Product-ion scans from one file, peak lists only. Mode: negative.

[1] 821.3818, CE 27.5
(57.0331,4)
(59.0125,100)
(69.0330,2)
(71.0125,46)
(72.9917,5)
(73.0282,15)
(83.0125,8)
(85.0282,22)
(87.0074,5)
(89.0231,22)
(95.0125,6)
(96.9588,20)
(99.0077,4)
(101.0231,22)
(113.0232,36)
(119.0336,9)
(124.0154,2)
(125.0232,6)
(131.0338,2)
(143.0340,6)
(149.0443,2)
(161.0443,11)
(179.0552,4)
(209.1177,3)
(469.3167,7)
(613.3575,9)
(631.3696,32)
(632.3728,4)
(649.3809,15)
(650.3839,3)
(673.3798,7)
(691.3911,15)
(692.3939,3)
(748.8414,4)
(755.3378,5)
(755.8392,5)

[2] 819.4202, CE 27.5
(59.0125,2)
(61.9870,12)
(71.0125,13)
(73.0282,2)
(78.9846,9)
(79.9560,18)
(80.9639,98)
(85.0280,4)
(87.0073,4)
(94.9796,22)
(96.9588,3)
(97.0281,3)
(101.0232,4)
(106.9798,4)
(122.9747,4)
(125.0232,4)
(134.9745,9)
(136.9905,2)
(148.9904,9)
(151.1121,2)
(152.9853,8)
(164.9853,15)
(197.1178,5)
(206.9964,4)
(209.1178,2)
(219.0997,14)
(225.0070,24)
(263.0897,20)
(277.2169,6)
(291.1968,6)
(309.2065,4)
(459.1875,2)
(481.1677,4)
(499.1780,5)
(737.4153,2)
(819.4200,100)

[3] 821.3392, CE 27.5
(59.0125,2)
(73.0282,36)
(139.0758,2)
(175.0390,3)
(193.0501,2)
(217.1228,3)
(219.1385,21)
(220.1423,1)
(245.1179,2)
(261.1129,9)
(263.1286,100)
(264.1318,5)

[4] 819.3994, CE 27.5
(59.0125,100)
(60.0160,1)
(71.0126,2)
(80.9641,2)
(87.0075,1)
(89.0231,1)
(101.0234,2)
(113.0232,1)
(125.0235,1)
(141.0159,60)
(142.0192,1)
(279.2323,7)
(280.2371,1)
(361.2368,5)
(397.1343,11)
(415.1459,2)
(419.1180,2)
(437.1270,4)
(677.3726,1)
(699.3601,2)

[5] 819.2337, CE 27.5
(72.9918,17)
(85.0282,13)
(96.9589,34)
(107.0492,15)
(109.0284,53)
(113.0234,15)
(123.0078,50)
(123.0442,16)
(124.0156,41)
(133.0284,23)
(137.0234,28)
(147.0438,12)
(151.0391,40)
(163.0391,25)
(165.0549,26)
(167.0341,13)
(175.0393,75)
(181.0137,18)
(187.0391,11)
(189.0548,17)
(193.0498,27)
(195.0293,89)
(205.0503,19)
(207.0288,14)
(217.0500,25)
(223.0607,17)
(245.0453,18)
(253.0716,28)
(265.0355,62)
(267.0512,29)
(269.0661,12)
(321.0616,100)
(325.0574,13)
(329.0879,35)
(353.0872,19)
(389.1100,12)

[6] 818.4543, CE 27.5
(61.9870,100)
(277.2169,2)

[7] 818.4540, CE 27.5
(61.9870,100)
(209.1181,1)
(277.2163,2)

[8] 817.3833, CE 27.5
(59.0125,100)
(60.0159,1)
(71.0124,3)
(89.0231,2)
(101.0233,2)
(125.0233,1)
(141.0159,58)
(142.0193,1)
(277.2171,6)
(285.0387,1)
(359.2191,5)
(397.1349,13)
(398.1361,1)
(415.1460,2)
(419.1154,3)
(437.1277,4)
(697.3402,2)

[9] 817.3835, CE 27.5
(59.0125,100)
(60.0158,1)
(61.9870,2)
(71.0125,3)
(89.0232,2)
(101.0232,2)
(113.0234,1)
(141.0160,57)
(142.0194,1)
(277.2173,6)
(359.2206,5)
(397.1353,11)
(415.1447,2)
(419.1170,3)
(437.1273,4)
(697.3415,1)

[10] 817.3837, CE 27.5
(59.0125,100)
(61.9869,1)
(71.0126,2)
(89.0232,2)
(101.0235,2)
(113.0231,1)
(141.0159,58)
(277.2172,7)
(359.2199,4)
(397.1349,11)
(415.1459,2)
(419.1169,2)
(437.1279,4)
(697.3381,2)

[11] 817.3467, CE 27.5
(59.0125,23)
(71.0125,11)
(73.0281,3)
(78.9578,3)
(85.0281,5)
(89.0231,5)
(93.0332,4)
(96.9588,9)
(101.0232,5)
(113.0229,5)
(117.0335,14)
(119.0491,100)
(120.0526,8)
(121.0285,7)
(123.0439,7)
(133.0286,12)
(135.0441,5)
(145.0285,57)
(146.0318,5)
(149.0234,5)
(150.0311,3)
(151.0391,31)
(161.0234,3)
(177.0185,16)
(209.1173,4)
(361.2248,3)
(387.2050,3)
(399.2027,6)
(545.2402,4)
(589.2645,5)
(627.3364,4)
(665.2961,6)
(671.3099,7)
(697.3029,6)
(709.3283,4)
(817.3461,31)

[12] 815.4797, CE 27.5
(59.0125,4)
(71.0124,2)
(78.9578,2)
(83.0489,4)
(85.0282,1)
(89.0231,2)
(101.0233,3)
(113.0238,2)
(163.1119,3)
(165.1279,2)
(209.1177,100)
(210.1210,6)
(227.1285,13)
(228.1317,1)
(235.0823,5)
(253.0926,9)
(255.2316,1)
(277.2171,89)
(278.2211,5)
(445.2077,2)

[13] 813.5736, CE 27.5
(183.1383,30)
(184.1417,1)
(279.2329,8)
(297.2433,100)
(298.2466,6)

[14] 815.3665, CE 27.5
(59.0126,3)
(93.0334,3)
(96.9589,3)
(117.0336,14)
(119.0492,100)
(120.0524,3)
(132.0568,1)
(134.0364,37)
(135.0444,24)
(145.0287,58)
(146.0313,2)
(149.0600,12)
(159.0809,3)
(160.0159,4)
(161.0243,3)
(175.0397,5)
(191.0556,1)
(313.1936,2)
(353.1872,2)
(356.1982,4)
(399.2036,6)
(459.2288,1)
(502.2336,3)
(532.2458,1)
(545.2405,13)
(546.2424,2)
(549.2720,1)
(559.2529,1)
(575.2516,8)
(665.2985,11)
(666.3049,1)
(669.3298,5)
(679.3119,2)
(695.3082,28)
(696.3092,4)
(815.3662,41)

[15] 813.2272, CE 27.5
(79.9560,5)
(95.9512,1)
(96.9588,100)
(98.9546,2)
(339.0540,3)
(340.0558,1)
(813.2227,1)

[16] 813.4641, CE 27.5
(57.0332,3)
(59.0125,1)
(71.0125,4)
(72.9916,2)
(75.0075,19)
(85.0282,20)
(87.0075,2)
(95.0127,1)
(99.0074,2)
(113.0233,11)
(116.0102,1)
(157.0129,2)
(633.4006,100)
(634.4039,16)

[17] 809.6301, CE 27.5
(69.3585,2)
(455.3528,100)
(456.3564,9)

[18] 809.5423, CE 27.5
(59.0125,1)
(111.0805,1)
(171.1018,3)
(183.1384,42)
(184.1415,2)
(253.0923,1)
(277.2173,16)
(278.2207,1)
(295.2278,100)
(296.2313,7)

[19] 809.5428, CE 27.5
(125.0962,2)
(149.0966,1)
(185.1177,7)
(197.1178,2)
(279.2332,5)
(293.2124,100)
(294.2156,6)

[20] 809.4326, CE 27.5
(57.0330,1)
(58.0046,1)
(59.0125,24)
(62.9300,1)
(68.9968,2)
(69.0333,1)
(71.0125,25)
(72.9919,3)
(73.0280,2)
(75.0074,15)
(83.0126,3)
(85.0282,16)
(85.9997,1)
(87.0076,4)
(89.0231,12)
(95.0125,6)
(99.0075,15)
(101.0232,13)
(101.9539,1)
(111.0067,1)
(112.0152,1)
(113.0232,13)
(115.0023,1)
(119.0338,2)
(129.0182,1)
(139.0024,2)
(157.0128,2)
(161.0443,2)
(221.0862,1)
(407.2957,1)
(423.3268,2)
(451.3213,1)
(471.3483,1)
(749.6927,1)
(809.4323,100)

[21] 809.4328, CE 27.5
(57.0332,2)
(58.0046,2)
(59.0125,32)
(67.0177,1)
(68.9970,2)
(69.0332,1)
(71.0125,32)
(72.9918,3)
(73.0281,3)
(75.0075,19)
(83.0126,4)
(84.0203,1)
(85.0283,20)
(85.9998,1)
(87.0075,6)
(89.0232,15)
(95.0126,7)
(96.9587,1)
(97.0282,1)
(99.0076,18)
(101.0232,15)
(112.0155,1)
(113.0233,17)
(115.0027,1)
(119.0339,3)
(125.0234,1)
(131.0337,1)
(139.0025,1)
(157.0132,2)
(161.0446,1)
(179.0549,1)
(221.0661,1)
(423.3262,2)
(451.3175,1)
(471.3486,1)
(809.4330,100)

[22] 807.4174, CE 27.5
(57.0334,2)
(58.0046,1)
(59.0125,28)
(61.9870,1)
(67.0176,1)
(68.9970,2)
(71.0126,28)
(72.9918,3)
(73.0281,3)
(75.0074,16)
(78.9579,1)
(83.0125,4)
(85.0282,19)
(86.0001,1)
(87.0076,4)
(89.0232,15)
(95.0128,6)
(96.9589,2)
(97.0281,1)
(99.0076,20)
(101.0232,15)
(111.0078,1)
(112.0156,1)
(113.0233,16)
(115.0023,1)
(119.0340,3)
(131.0337,1)
(139.0029,2)
(157.0130,2)
(161.0446,2)
(191.0560,1)
(377.2866,1)
(421.3124,2)
(422.3149,1)
(469.3309,1)
(807.4173,100)

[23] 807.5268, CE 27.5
(165.1273,1)
(221.1544,1)
(249.2222,4)
(253.0928,2)
(277.2173,10)
(291.1967,2)
(292.2000,1)
(293.2123,100)
(294.2156,9)

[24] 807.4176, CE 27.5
(57.0333,2)
(58.0045,1)
(59.0125,24)
(67.0173,1)
(68.9969,2)
(69.0331,1)
(71.0126,29)
(72.9918,3)
(73.0282,3)
(75.0074,17)
(83.0126,4)
(85.0282,21)
(85.9996,1)
(87.0076,4)
(89.0232,11)
(95.0126,7)
(96.9585,1)
(99.0076,19)
(101.0232,13)
(111.0073,1)
(112.0152,1)
(113.0233,16)
(115.0028,1)
(119.0339,4)
(129.0182,1)
(139.0028,2)
(143.0341,1)
(157.0136,2)
(161.0448,1)
(405.2784,1)
(449.3049,1)
(469.3305,1)
(807.4172,100)

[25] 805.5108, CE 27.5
(59.0125,4)
(71.0124,3)
(89.0231,2)
(101.0233,2)
(113.0233,1)
(161.0445,1)
(195.1384,9)
(223.1336,5)
(253.0924,16)
(256.1310,1)
(275.2016,6)
(277.2161,2)
(293.2121,100)
(294.2151,6)
(309.2084,1)
(529.3027,1)

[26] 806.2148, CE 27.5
(61.9870,100)
(96.9588,1)
(151.0391,1)
(175.0390,3)
(193.0497,1)
(223.0606,1)
(253.0712,2)
(313.0922,1)

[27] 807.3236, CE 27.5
(59.0124,1)
(65.0383,1)
(71.0125,1)
(83.0490,1)
(96.9590,3)
(97.0281,2)
(105.0698,2)
(111.0438,2)
(117.0696,1)
(119.0854,1)
(121.0646,1)
(123.0438,1)
(133.0648,1)
(135.0807,1)
(148.0521,1)
(163.0755,8)
(169.1016,1)
(171.1173,2)
(173.1329,7)
(199.1126,2)
(217.1228,12)
(218.1271,1)
(255.0872,1)
(257.1022,1)
(261.1129,4)
(275.1134,2)
(301.0925,2)
(455.2064,1)
(457.2236,1)
(475.2335,2)
(501.2124,3)
(519.2243,2)
(545.2025,2)
(563.2151,2)
(763.3268,2)
(807.3232,100)

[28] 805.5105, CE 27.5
(57.0331,1)
(71.0124,1)
(79.9560,2)
(80.9639,10)
(94.9796,2)
(97.0647,1)
(121.1012,9)
(125.0961,6)
(164.9854,1)
(185.1174,12)
(197.1176,3)
(209.1176,1)
(211.1333,2)
(225.0070,3)
(277.2171,6)
(291.1964,100)
(292.1998,8)

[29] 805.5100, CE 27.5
(57.0331,1)
(59.0124,1)
(71.0124,5)
(73.0280,1)
(78.9845,2)
(79.9560,5)
(80.9639,32)
(85.0278,2)
(87.0075,1)
(94.9797,8)
(97.0280,1)
(101.0230,2)
(106.9801,1)
(121.1012,8)
(122.9745,2)
(123.0805,1)
(125.0225,1)
(125.0961,7)
(134.9749,2)
(136.9900,2)
(148.9900,2)
(152.9851,2)
(164.9857,6)
(171.1017,1)
(185.1175,15)
(197.1171,3)
(209.1173,2)
(211.1339,2)
(225.0069,10)
(247.2078,2)
(253.0935,2)
(273.1871,2)
(277.2172,18)
(291.1965,100)
(292.2002,6)
(332.1288,1)

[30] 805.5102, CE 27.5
(59.0125,2)
(71.0126,2)
(71.0489,13)
(78.9846,1)
(79.9561,2)
(80.9639,12)
(94.9797,3)
(97.0647,3)
(152.9852,1)
(164.9855,2)
(181.1225,1)
(207.1390,2)
(219.1378,2)
(225.0071,3)
(235.1702,2)
(247.2067,1)
(273.1860,1)
(277.2169,7)
(291.1965,100)
(292.1998,8)

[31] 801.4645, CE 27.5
(59.0126,7)
(61.9870,100)
(71.0126,6)
(78.9846,9)
(79.9561,7)
(80.9639,56)
(94.9798,9)
(96.0909,5)
(99.0081,5)
(101.0237,5)
(134.1675,4)
(134.9748,6)
(153.9897,5)
(164.9856,7)
(169.0131,6)
(186.0166,5)
(201.1125,29)
(209.1174,53)
(225.0073,15)
(227.1278,8)
(235.0818,6)
(253.0928,9)
(277.2167,76)
(278.2201,9)
(329.3609,5)

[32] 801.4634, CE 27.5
(59.0124,7)
(61.9870,100)
(71.0124,9)
(75.0075,12)
(78.9577,8)
(79.9561,7)
(80.9640,38)
(94.9795,11)
(99.0075,5)
(103.0024,6)
(109.0659,4)
(164.9853,8)
(169.0131,13)
(186.0154,7)
(201.1134,7)
(209.1173,27)
(210.1199,4)
(210.9228,4)
(225.0064,16)
(235.0834,7)
(253.0941,5)
(277.2169,45)
(278.2211,5)
(447.3142,4)

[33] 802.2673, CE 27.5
(59.0124,31)
(71.0125,23)
(73.0281,18)
(83.0124,4)
(85.0282,5)
(89.0232,8)
(96.9588,11)
(101.0231,17)
(106.0651,5)
(113.0230,6)
(119.0339,5)
(134.0601,34)
(152.0708,7)
(190.0504,4)
(237.1028,8)
(253.0981,9)
(265.0616,5)
(265.0974,4)
(266.0695,18)
(278.0699,7)
(281.0930,77)
(282.0965,6)
(293.0932,40)
(294.0979,4)
(296.1122,5)
(313.1199,9)
(314.1241,6)
(428.1618,4)
(650.2353,100)
(651.2369,16)
(682.2603,17)
(683.2593,4)
(694.2246,8)
(726.2513,63)
(727.2550,14)
(758.2767,5)

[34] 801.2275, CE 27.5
(57.0331,1)
(59.0125,7)
(71.0125,11)
(72.9918,1)
(73.0281,4)
(79.9561,6)
(83.0124,2)
(85.0282,5)
(87.0074,1)
(93.0332,4)
(95.9510,3)
(96.9589,100)
(99.0075,1)
(101.0231,7)
(106.0411,4)
(107.0491,16)
(108.0206,2)
(108.0522,1)
(113.0232,5)
(123.0439,8)
(131.0490,1)
(132.0208,4)
(133.0283,12)
(135.0439,2)
(149.0598,1)
(150.0309,1)
(151.0391,3)
(165.0549,8)
(175.0385,1)
(193.0499,19)
(217.1230,1)
(801.2275,54)

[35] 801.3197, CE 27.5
(59.0125,88)
(60.0157,1)
(61.9869,1)
(71.0125,14)
(73.0282,8)
(79.9561,1)
(80.9639,8)
(83.0125,3)
(85.0283,6)
(87.0075,1)
(89.0229,2)
(94.9794,1)
(95.0123,1)
(96.9586,6)
(101.0232,17)
(113.0233,6)
(119.0488,1)
(125.0234,1)
(131.0339,1)
(143.0336,2)
(160.0384,1)
(161.0445,5)
(164.9854,2)
(190.0489,1)
(225.0067,2)
(261.1118,4)
(283.1113,1)
(423.2766,10)
(449.2543,5)
(467.2648,13)
(468.2674,2)
(491.2664,4)
(509.2752,100)
(510.2786,13)
(551.2844,8)
(769.2712,1)

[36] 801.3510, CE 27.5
(59.0125,2)
(71.0126,2)
(79.9562,2)
(80.9641,3)
(93.0335,2)
(96.9589,22)
(101.0233,2)
(107.0493,3)
(117.0335,11)
(119.0492,65)
(120.0525,3)
(133.0284,4)
(134.0364,5)
(135.0442,100)
(136.0477,3)
(145.0286,58)
(146.0319,2)
(159.0806,2)
(161.0236,6)
(191.0548,1)
(353.1884,2)
(356.1981,3)
(389.2208,2)
(399.2034,9)
(415.1992,2)
(459.2291,2)
(502.2323,3)
(519.2600,2)
(545.2411,12)
(546.2432,2)
(639.3207,2)
(655.3140,6)
(665.2979,19)
(666.3022,3)
(681.2961,7)
(801.3518,50)

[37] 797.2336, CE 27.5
(59.0126,1)
(79.9560,3)
(96.9589,100)
(259.0128,2)
(537.2138,2)
(555.2241,2)
(635.1802,5)
(797.2339,1)

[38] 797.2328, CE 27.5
(79.9560,3)
(87.0074,2)
(96.9588,100)
(259.0132,2)
(405.2047,1)
(537.2120,1)
(555.2227,1)
(635.1799,8)
(797.2321,1)

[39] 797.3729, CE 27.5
(71.0125,14)
(72.9919,2)
(73.0282,2)
(78.9578,2)
(78.9845,9)
(79.9561,17)
(79.9984,2)
(80.9639,100)
(81.0331,2)
(85.0283,3)
(87.0072,4)
(94.9796,24)
(97.0282,3)
(101.0232,3)
(106.9795,3)
(122.9745,7)
(125.0233,4)
(127.0397,2)
(134.9747,7)
(148.9902,8)
(152.9851,8)
(164.9855,19)
(206.9953,3)
(225.0069,32)
(243.2669,2)
(255.2321,2)
(279.2272,3)
(285.8794,2)
(537.2697,2)
(541.1963,3)
(587.6213,2)
(779.3931,2)

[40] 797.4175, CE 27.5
(57.0331,4)
(59.0125,100)
(69.0333,3)
(71.0125,27)
(72.9919,3)
(73.0282,9)
(83.0126,6)
(85.0282,18)
(87.0074,5)
(89.0231,5)
(95.0126,4)
(96.9589,9)
(97.0283,4)
(99.0076,4)
(101.0232,16)
(111.0076,3)
(112.9867,6)
(113.0232,16)
(119.0341,2)
(124.0157,2)
(125.0233,12)
(143.0338,5)
(161.0447,4)
(345.3003,6)
(489.3429,9)
(507.3539,5)
(633.3850,28)
(634.3920,4)
(651.3958,45)
(652.3985,7)
(669.4058,12)
(693.4069,18)
(694.4145,3)
(711.4173,21)
(712.4203,5)
(753.4328,3)

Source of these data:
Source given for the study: Taraxacum mongolicum
Instrument: Q Exactive
Data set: Reference metabolome of Taraxacum mongolicum, several tissues, redundant spectra removed
